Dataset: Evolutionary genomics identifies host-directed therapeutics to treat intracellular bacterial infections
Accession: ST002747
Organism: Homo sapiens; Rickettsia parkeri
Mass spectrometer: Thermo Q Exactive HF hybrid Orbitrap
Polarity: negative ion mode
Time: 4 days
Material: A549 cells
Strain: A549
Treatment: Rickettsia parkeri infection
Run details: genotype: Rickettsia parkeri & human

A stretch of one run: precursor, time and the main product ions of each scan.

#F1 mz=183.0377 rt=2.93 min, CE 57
136.0705:2 139.0925:100

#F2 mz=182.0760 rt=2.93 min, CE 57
136.0707:2 138.0861:21 139.0925:100 182.0760:22

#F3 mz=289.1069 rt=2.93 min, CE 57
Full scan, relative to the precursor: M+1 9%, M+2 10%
136.8478:6 139.0925:15 183.0824:100 231.0818:6

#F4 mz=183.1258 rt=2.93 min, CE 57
139.0924:100

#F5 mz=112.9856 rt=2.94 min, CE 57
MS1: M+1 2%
68.9958:100 112.9856:4

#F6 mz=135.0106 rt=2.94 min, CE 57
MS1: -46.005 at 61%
80.9650:100 129.0381:22

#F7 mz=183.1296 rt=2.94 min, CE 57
139.0924:100

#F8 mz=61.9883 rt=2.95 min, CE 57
61.9883:100

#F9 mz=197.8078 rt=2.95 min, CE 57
83.9981:2 160.8421:32 162.8035:2 162.8391:100 197.8079:56

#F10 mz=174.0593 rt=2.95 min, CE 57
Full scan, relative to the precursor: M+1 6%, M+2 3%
63.9624:24 82.0298:29 84.0455:39 99.9256:74 103.0220:22 115.9209:81 116.9286:50 128.0353:58 174.0589:100

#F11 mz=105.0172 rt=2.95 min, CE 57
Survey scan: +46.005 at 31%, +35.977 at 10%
62.4537:95 70.2430:89 71.3258:100

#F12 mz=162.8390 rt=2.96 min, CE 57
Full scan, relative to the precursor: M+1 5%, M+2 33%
68.9956:3 92.9956:9 104.9165:2 118.9921:16 142.0365:2 142.9926:4 150.0061:2 162.8391:100
